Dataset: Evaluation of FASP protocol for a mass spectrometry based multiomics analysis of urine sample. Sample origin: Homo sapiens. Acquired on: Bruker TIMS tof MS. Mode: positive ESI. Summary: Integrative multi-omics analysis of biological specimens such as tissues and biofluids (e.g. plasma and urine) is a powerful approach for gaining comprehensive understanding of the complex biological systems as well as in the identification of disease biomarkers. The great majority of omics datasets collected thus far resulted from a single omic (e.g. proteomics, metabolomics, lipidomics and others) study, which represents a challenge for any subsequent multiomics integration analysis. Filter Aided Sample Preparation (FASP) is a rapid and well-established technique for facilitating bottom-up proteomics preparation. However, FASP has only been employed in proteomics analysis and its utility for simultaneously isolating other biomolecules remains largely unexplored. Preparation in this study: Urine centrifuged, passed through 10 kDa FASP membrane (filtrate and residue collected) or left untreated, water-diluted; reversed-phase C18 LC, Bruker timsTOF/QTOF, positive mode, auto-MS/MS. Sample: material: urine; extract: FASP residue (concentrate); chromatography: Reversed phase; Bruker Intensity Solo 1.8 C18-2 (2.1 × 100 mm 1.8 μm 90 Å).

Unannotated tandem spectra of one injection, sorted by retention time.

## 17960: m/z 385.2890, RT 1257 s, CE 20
Mass: 385.2892 71.0864 44.0586 57.0697 342.3128 49.9169 106.9424
intensity: 100 21 17 15 4 3 3

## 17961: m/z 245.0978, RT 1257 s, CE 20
Mass: 58.0653 135.0022 245.0988 58.9542
intensity: 100 63 49 13

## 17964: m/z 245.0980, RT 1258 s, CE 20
Mass: 59.9723 86.4379
intensity: 100 100

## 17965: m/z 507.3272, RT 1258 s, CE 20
Mass: 507.3248 336.8040 385.2957 142.0628 135.0003 505.3143 284.2949 215.0883 371.1561 447.3611 372.1670 441.2928 455.3820 421.2203 369.4437 391.1420 394.9122
intensity: 100 56 56 44 37 33 32 30 27 24 19 18 17 15 8 8 8

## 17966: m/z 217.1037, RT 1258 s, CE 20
Mass: 80.9355 81.6177 87.1143 159.6531
intensity: 100 82 82 82

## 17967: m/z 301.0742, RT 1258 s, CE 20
Mass: 59.9895 46.0644 257.8032
intensity: 100 60 17

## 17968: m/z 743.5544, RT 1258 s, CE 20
Mass: 743.5521 741.5386 373.1941 375.2110 374.1980 195.0979 377.2314 238.9024 55.0551 46.0643 218.1935 311.2172 184.0741 356.0684 323.1013 378.2297 741.4933 448.3121 370.3483 430.9110 146.9809 317.2061 357.2033 377.1600 515.3628 516.3765 361.2004 657.4922
intensity: 100 75 74 72 35 28 22 19 18 18 16 16 16 15 14 13 13 12 11 11 11 11 10 9 9 8 7 7

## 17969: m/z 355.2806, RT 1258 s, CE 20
Mass: 355.2803 184.0771 141.1462 133.0909 135.9001 250.7457 310.6901
intensity: 100 22 19 17 3 3 3

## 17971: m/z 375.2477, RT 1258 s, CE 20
Mass: 375.2476 249.1094 93.0673 45.0326 297.2364
intensity: 100 4 2 2 1

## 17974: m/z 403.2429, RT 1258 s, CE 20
Mass: 403.2426 322.1443 62.9805 265.9605 197.9780 198.9743 255.9291 381.3994
intensity: 100 12 10 7 7 6 2 2

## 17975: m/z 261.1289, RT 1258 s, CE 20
Mass: 261.1304 79.9789 130.1360 166.0248
intensity: 100 6 6 6

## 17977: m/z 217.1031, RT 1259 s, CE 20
Mass: 58.3860
intensity: 100

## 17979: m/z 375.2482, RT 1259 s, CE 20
Mass: 375.2475 89.0600 262.9088 221.1173 309.0445 171.0780
intensity: 100 3 2 1 1 1

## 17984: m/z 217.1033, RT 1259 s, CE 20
Mass: 217.1034 70.9497 110.0463 122.8119
intensity: 100 38 38 38

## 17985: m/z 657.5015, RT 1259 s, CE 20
Mass: 657.5022 317.2057 357.1918 590.4815 591.4885 293.1717 386.1841 655.7308 492.3997 339.2023 593.4482 655.4072 60.0441 475.3312 231.0584 601.4167 164.9186 289.1063 355.1472 592.4985 371.2148 352.2801
intensity: 100 14 10 8 8 7 7 7 6 6 6 6 6 6 6 4 4 4 3 3 2 2

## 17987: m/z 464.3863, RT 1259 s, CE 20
Mass: 464.3877 259.1607 311.1137
intensity: 100 1 1

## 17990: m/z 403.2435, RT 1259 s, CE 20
Mass: 403.2411 137.0935 57.0710 194.0101 283.2601 277.1713 267.1075 277.1012 267.7508
intensity: 100 13 11 11 8 5 4 4 2

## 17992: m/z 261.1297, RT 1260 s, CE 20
Mass: 261.1286 218.1515 83.8449 96.9414 108.8230
intensity: 100 5 5 5 5

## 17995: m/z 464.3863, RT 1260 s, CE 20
Mass: 464.3871 395.2722 199.0898 46.0646 454.1116 302.1288
intensity: 100 1 1 1 1 1

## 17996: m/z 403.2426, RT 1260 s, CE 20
Mass: 403.2437 129.9871 46.0655 86.0076 376.8546 145.0265 249.7207 218.8904
intensity: 100 12 9 6 6 6 4 2

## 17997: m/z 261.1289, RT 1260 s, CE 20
Mass: 261.1308 161.1046 212.9366
intensity: 100 24 4

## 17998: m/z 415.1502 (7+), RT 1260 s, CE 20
Mass: 142.9390 45.0333 417.2592 134.1033 398.3403 415.1551 87.0435 338.3377 701.6801 417.2229 54.0501 192.5029 206.9474 235.9531 342.8947 343.2440 463.7346 465.9881 895.7028 968.6978 969.7939
intensity: 100 58 44 43 36 35 30 30 14 13 8 8 8 8 8 8 8 8 8 8 8

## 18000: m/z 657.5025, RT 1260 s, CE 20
Mass: 657.5056 589.4761 551.1248 591.4911 292.1958 291.1894 310.3100 373.2265 480.1135 261.2216 500.7839 506.4868 591.5115 655.4850 453.3285 317.2127 341.3014 389.2583 655.5510 293.1642 148.1702 281.1371 536.6685 555.4949 556.2360
intensity: 100 34 23 21 16 16 15 14 14 12 11 10 10 10 10 9 9 9 6 4 4 4 4 4 4

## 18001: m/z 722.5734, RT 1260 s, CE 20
Mass: 353.2269 722.5800 720.5579 46.0645 351.2106 357.2013 352.2173 339.1888 354.2291 720.4872 285.1806 195.1021 656.4872 675.0042 369.3676 270.9761 356.1883 686.4492 335.2113 667.4823 549.3362 355.1948 617.5453 355.2334 702.5699 325.6821 632.4799 675.4117
intensity: 100 58 41 28 20 20 19 15 13 12 11 10 9 9 8 8 8 8 8 8 7 6 6 6 6 6 6 6

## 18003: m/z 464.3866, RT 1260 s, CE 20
Mass: 464.3858 408.3430 158.9628 460.7278
intensity: 100 1 1 1

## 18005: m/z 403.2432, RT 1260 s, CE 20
Mass: 403.2414 299.2778 129.9866 70.0641 184.0725 227.1662 360.3191 162.9869 226.0307
intensity: 100 16 14 11 8 6 6 2 2

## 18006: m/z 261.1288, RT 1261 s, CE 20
Mass: 261.1300 137.3846 147.1198
intensity: 100 3 3

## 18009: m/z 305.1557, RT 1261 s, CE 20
Mass: 305.1541 45.0326 58.0656 41.0378 58.0837 287.2527 133.1565 299.2940
intensity: 100 18 18 15 14 12 3 3

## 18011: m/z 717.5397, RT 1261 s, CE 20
Mass: 717.5385 349.1955 351.2099 347.1814 715.5215 335.2169 95.0838 349.2358 350.2059 352.2136 133.0854 100.0975 333.2030 335.2347 353.2285 646.9210 686.4368 251.1272 369.3474 245.2237 577.5059 581.9434 423.3233 465.3426 563.4345 349.0639 521.3879 170.9437
intensity: 100 52 25 19 14 13 12 11 10 9 8 8 8 7 7 6 6 6 6 5 5 5 5 5 4 4 4 4

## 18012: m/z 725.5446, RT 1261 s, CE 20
Mass: 46.0649 357.2019 725.5420 359.2133 129.9857 262.1467 341.2050 589.4728 46.0199 109.1016 723.5682 228.0717 138.1357 619.5258 317.2092 723.5899 544.4880 324.1978 149.1289 358.2053 723.5164 686.4323 685.5509 361.2328 658.4574 685.4475 354.2270 212.1626
intensity: 100 100 65 25 16 15 15 13 13 12 11 11 11 11 10 10 10 9 9 9 9 9 8 8 8 7 7 7
